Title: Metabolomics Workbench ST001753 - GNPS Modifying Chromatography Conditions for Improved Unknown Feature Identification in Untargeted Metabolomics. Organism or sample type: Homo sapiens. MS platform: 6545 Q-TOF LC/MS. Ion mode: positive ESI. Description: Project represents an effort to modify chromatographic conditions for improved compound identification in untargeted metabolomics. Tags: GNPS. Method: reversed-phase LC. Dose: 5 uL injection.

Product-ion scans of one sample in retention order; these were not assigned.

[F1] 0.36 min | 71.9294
{"mzs": [44.0494,55.0174,55.0533,55.9344,55.9562,56.0494,70.0667,71.9296],
 "intensities": [337,40,27,720,133,189,78,999]}

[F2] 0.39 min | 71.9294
{"mzs": [40.2113,43.7220,44.0494,55.9351,55.9553,56.1801,70.0648,71.9290],
 "intensities": [18,36,378,442,185,49,161,999]}

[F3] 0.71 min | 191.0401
{"mzs": [62.9813,84.0799,87.9752,98.9749,104.9909,116.1059,131.0113,156.0001,173.0270,191.0396],
 "intensities": [253,19,85,58,18,69,118,45,439,999]}

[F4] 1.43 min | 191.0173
{"mzs": [56.9644,57.9320,61.0080,84.0452,85.0271,88.0201,110.0249,117.0008,118.0056,139.0157,149.1032,149.9016,161.1311,174.9908],
 "intensities": [474,318,296,559,343,372,685,388,258,730,296,255,999,398]}

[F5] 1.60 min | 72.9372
{"mzs": [42.0333,44.0500,44.9979,53.0397,55.0546,55.9349,56.0491,57.0574,58.0604,72.9371],
 "intensities": [80,62,87,114,415,999,108,341,35,813]}

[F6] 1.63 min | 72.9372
{"mzs": [43.0179,44.0499,44.9792,44.9925,55.9349,56.0494,56.9650,57.0572,58.4405,72.9373],
 "intensities": [30,55,62,85,922,55,62,169,28,999]}

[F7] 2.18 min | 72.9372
{"mzs": [42.0345,43.9850,44.9964,45.0347,55.0187,55.0541,55.9347,56.0493,57.0581,72.9372],
 "intensities": [42,29,74,55,47,28,812,56,137,999]}

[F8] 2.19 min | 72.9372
{"mzs": [41.0258,43.0184,43.9847,44.0498,44.9902,44.9970,45.0536,53.0401,55.9348,56.0495,56.9657,57.0406,57.0575,72.9373],
 "intensities": [31,23,37,40,52,43,33,62,643,79,32,23,150,999]}

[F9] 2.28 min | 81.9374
{"mzs": [40.9877,53.0402,55.0180,55.0273,55.0513,56.9648],
 "intensities": [462,889,999,928,360,559]}

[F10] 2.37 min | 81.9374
{"mzs": [40.9872,55.0531,67.0400],
 "intensities": [999,320,133]}

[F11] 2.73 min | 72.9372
{"mzs": [41.0383,42.0350,44.9915,53.0388,54.9459,55.0530,55.9347,55.9565,56.0496,56.9640,57.0571,58.0407,72.9373],
 "intensities": [35,55,59,41,39,41,803,55,72,32,130,29,999]}

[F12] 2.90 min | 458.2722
{"mzs": [112.0485,132.0997,198.1348,209.1017,215.1407,216.1417,227.1097,244.1391,320.0795,329.1876,356.9265,411.0310,428.2559,458.2691],
 "intensities": [24,37,21,26,122,21,182,85,84,28,30,26,19,999]}
